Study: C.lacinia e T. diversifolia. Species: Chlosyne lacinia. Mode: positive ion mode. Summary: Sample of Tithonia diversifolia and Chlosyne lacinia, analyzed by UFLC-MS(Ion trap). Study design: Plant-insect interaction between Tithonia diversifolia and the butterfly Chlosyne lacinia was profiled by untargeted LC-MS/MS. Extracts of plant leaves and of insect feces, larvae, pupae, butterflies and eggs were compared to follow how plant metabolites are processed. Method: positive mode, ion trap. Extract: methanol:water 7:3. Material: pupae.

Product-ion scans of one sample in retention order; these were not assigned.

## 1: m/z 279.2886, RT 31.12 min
m/z        Intensität
=====================
261.1171   111
219.1500   999
204.9097   97
204.0875   31
201.1422   131
191.0544   51
189.1171   40
157.1483   78
149.0976   593
141.0232   55

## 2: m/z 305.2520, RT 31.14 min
m/z        Intensität
=====================
287.1814   179
286.8357   237
263.2104   211
259.3240   56
237.0712   999
204.1481   423
189.0231   397
180.2108   195

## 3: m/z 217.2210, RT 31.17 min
m/z        Intensität
=====================
212.1801   923
180.1794   999
176.9857   40
175.1766   442
154.1794   245

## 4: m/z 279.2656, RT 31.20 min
m/z        Intensität
=====================
219.1555   999
205.1799   42
201.0614   136
167.1484   42
149.1173   511

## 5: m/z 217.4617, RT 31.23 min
m/z        Intensität
=====================
199.1482   724
189.0852   736
176.9320   999
119.1779   278

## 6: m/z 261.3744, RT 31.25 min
m/z        Intensität
=====================
243.1740   999
233.2646   101
225.1171   63
217.1162   40
215.1632   619
203.1510   86
201.1188   351
199.1878   181
197.1582   60
173.1274   35

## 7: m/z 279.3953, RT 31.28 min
m/z        Intensität
=====================
219.1373   999
205.0879   124
201.1474   252
149.1248   313

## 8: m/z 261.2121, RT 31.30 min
m/z        Intensität
=====================
243.1687   999
225.1536   168
220.0537   48
219.1790   55
215.1488   932
214.8931   159
213.1861   56
203.0856   135
201.2232   154
182.9291   44
182.1799   110
173.1859   187
171.2106   50
165.1222   148

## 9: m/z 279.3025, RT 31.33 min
m/z        Intensität
=====================
261.2420   32
233.0672   75
219.1288   999
215.2108   47
205.1140   336
201.1432   233
194.1218   49
193.8984   32
149.1551   446

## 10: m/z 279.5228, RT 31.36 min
m/z        Intensität
=====================
223.1459   31
219.1360   999
205.1628   144
201.1138   113
191.1189   34
149.1391   281

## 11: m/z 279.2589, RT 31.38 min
m/z        Intensität
=====================
219.1462   999
205.1156   184
201.1002   138
191.1236   42
149.1490   194

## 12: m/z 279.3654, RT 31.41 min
m/z        Intensität
=====================
261.2733   37
242.9921   58
223.1920   41
219.1320   999
205.1396   173
201.0471   122
149.0966   395

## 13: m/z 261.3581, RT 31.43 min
m/z        Intensität
=====================
243.8974   92
243.1766   834
233.1745   579
225.2802   92
224.9607   286
217.2104   65
215.1654   999
201.2242   518
199.0974   226
179.1171   99
165.0856   148
157.1170   279

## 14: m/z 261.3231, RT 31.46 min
m/z        Intensität
=====================
243.1611   999
217.1480   90
215.2391   599
198.9984   251
188.1795   36
173.1484   59
171.1397   92

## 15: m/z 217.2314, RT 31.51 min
m/z        Intensität
=====================
195.1035   193
175.0437   999
91.2281    388

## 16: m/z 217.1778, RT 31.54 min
m/z        Intensität
=====================
210.6793   200
188.2728   79
175.9912   138
175.0072   999

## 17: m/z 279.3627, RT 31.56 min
m/z        Intensität
=====================
242.7732   41
237.9607   46
219.1461   999
205.1365   192
201.1645   89
194.0545   41
149.1299   145

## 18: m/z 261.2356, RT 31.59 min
m/z        Intensität
=====================
243.1257   999
225.0758   148
219.1795   135
215.2077   581
203.1792   41
201.1559   271
199.1970   147
197.1284   59
187.1481   32
181.2106   62
172.9917   42
159.1479   65
155.0258   60

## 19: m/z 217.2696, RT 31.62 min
m/z        Intensität
=====================
194.2097   424
174.8501   749
146.2419   371
125.2109   999

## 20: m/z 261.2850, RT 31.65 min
m/z        Intensität
=====================
243.1796   999
233.1792   108
225.2107   226
215.1678   522
203.1701   350
201.2106   78
199.2418   73
197.1867   180
165.0855   53
161.2107   67
157.1486   122

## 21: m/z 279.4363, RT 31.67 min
m/z        Intensität
=====================
219.1329   999
215.2107   35
205.1275   100
201.1395   75

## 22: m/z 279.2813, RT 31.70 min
m/z        Intensität
=====================
261.1201   74
260.1205   44
219.1109   999
205.2108   43
205.0318   161
201.1862   49
179.1170   44
149.1712   228
137.1795   56

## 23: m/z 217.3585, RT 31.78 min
m/z        Intensität
=====================
199.1481   999
187.2059   52
175.8979   269
170.2419   188
81.2358    97

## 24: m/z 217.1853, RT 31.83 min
m/z        Intensität
=====================
195.8575   193
193.9295   328
188.1480   795
176.0860   240
175.0955   999
134.9295   231
134.0231   261

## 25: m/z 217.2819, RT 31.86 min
m/z        Intensität
=====================
195.9633   318
189.3666   569
176.0564   999

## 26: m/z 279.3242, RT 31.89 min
m/z        Intensität
=====================
232.0235   58
219.1293   999
205.1743   166
204.8280   51
171.1790   32
149.1349   456

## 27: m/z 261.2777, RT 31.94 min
m/z        Intensität
=====================
243.1473   500
225.1171   61
215.1640   999
203.0856   131
201.2194   658

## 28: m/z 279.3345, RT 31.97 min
m/z        Intensität
=====================
242.9616   70
219.1494   999
205.2553   53
205.1356   196
201.1384   66
149.1059   247

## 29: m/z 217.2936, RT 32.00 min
m/z        Intensität
=====================
215.0856   598
176.9921   995
176.0232   999
173.1490   268

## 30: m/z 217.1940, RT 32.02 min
m/z        Intensität
=====================
193.0231   104
175.0242   999
134.1169   281
107.1170   139

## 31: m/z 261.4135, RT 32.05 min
m/z        Intensität
=====================
243.2162   999
233.2732   55
225.1357   82
215.1769   452
199.2421   106
165.1478   74

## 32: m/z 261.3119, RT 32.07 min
m/z        Intensität
=====================
243.1922   999
233.2425   169
216.2414   67
215.1281   586
201.0935   232
199.1751   138
197.1479   94
176.1329   49
175.1803   84
173.0545   175
161.1723   104
152.1484   66

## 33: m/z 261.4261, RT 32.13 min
m/z        Intensität
=====================
243.1501   999
233.2103   64
225.1314   419
216.1795   114
215.1961   797
204.2423   113
203.1162   42
201.1008   259
197.0230   97
176.0544   87
173.1796   69
108.0234   65

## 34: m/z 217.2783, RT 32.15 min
m/z        Intensität
=====================
198.2365   999
194.2353   50
91.1615    459
81.2048    91
81.0369    370

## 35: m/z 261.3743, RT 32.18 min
m/z        Intensität
=====================
243.1110   999
220.0856   60
219.0856   54
215.1221   473
201.0995   114
179.1482   41
171.1421   119
169.1483   73
157.1482   137

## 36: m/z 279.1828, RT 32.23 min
m/z        Intensität
=====================
261.1626   161
223.2422   43
219.1517   999
215.2300   83
205.0856   145
201.0881   205
191.1823   82
149.1403   380

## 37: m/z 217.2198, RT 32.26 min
m/z        Intensität
=====================
189.2735   722
176.9606   451
175.0335   999
134.2411   210
81.2041    71

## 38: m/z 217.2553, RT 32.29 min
m/z        Intensität
=====================
201.1782   169
199.2069   75
198.2367   999
174.8995   608
172.1161   159
157.1865   464
149.0175   42

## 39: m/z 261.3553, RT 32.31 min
m/z        Intensität
=====================
243.1810   807
237.9607   69
219.1699   76
217.1940   119
215.2091   999
205.1477   48
201.2078   455
199.0883   176
173.0859   131
171.2108   147
159.1481   160
155.1796   186
135.0230   78

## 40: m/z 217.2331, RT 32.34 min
m/z        Intensität
=====================
188.1484   433
186.2421   437
176.0548   766
175.0388   999

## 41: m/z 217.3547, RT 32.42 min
m/z        Intensität
=====================
193.9273   109
175.9607   999
157.1411   43
117.2108   450

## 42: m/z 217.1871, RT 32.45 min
m/z        Intensität
=====================
192.9921   446
188.2110   321
175.0482   340
172.2418   999
81.5228    97

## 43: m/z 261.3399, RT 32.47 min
m/z        Intensität
=====================
243.1354   999
233.1548   155
225.1512   470
215.1352   499
203.2567   155
201.1481   276
197.0790   381
192.2420   277
187.1793   196
186.1796   135
173.2234   182
143.1168   36
135.1469   40
120.1482   119

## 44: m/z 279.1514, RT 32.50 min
m/z        Intensität
=====================
262.2729   58
219.1435   965
214.0545   81
205.1187   300
204.9039   266
201.0905   370
191.1621   55
167.0858   55
149.0500   999

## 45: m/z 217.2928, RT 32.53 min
m/z        Intensität
=====================
197.8660   135
175.9605   999
172.1794   732

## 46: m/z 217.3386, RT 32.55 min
m/z        Intensität
=====================
199.0512   664
174.2094   999
131.3023   551

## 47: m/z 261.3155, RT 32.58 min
m/z        Intensität
=====================
243.1591   999
242.2731   72
233.1164   95
224.9781   138
219.9292   206
215.2380   774
203.1915   182
201.1364   278
197.2331   105
196.9602   53
173.0656   123
162.0857   170
153.1481   33
95.1169    220

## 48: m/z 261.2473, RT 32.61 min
m/z        Intensität
=====================
243.1398   999
224.9600   46
219.8974   112
219.1484   136
217.1473   63
215.1908   906
205.0547   203
201.1482   244
173.1789   55
163.1795   304
159.1783   49
157.1482   411

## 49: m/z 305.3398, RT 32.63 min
m/z        Intensität
=====================
276.8988   253
264.1167   251
263.1489   999
259.2671   425
259.0228   112
236.8369   377
129.1481   603

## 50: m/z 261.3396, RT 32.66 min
m/z        Intensität
=====================
243.2175   999
225.2075   33
219.9914   56
219.2729   41
217.1480   85
215.1775   781
203.1566   334
197.1794   145
190.2100   33
175.2106   145
173.1435   197

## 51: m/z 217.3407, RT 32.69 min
m/z        Intensität
=====================
188.2730   491
175.0430   34
91.0232    999
81.1170    539
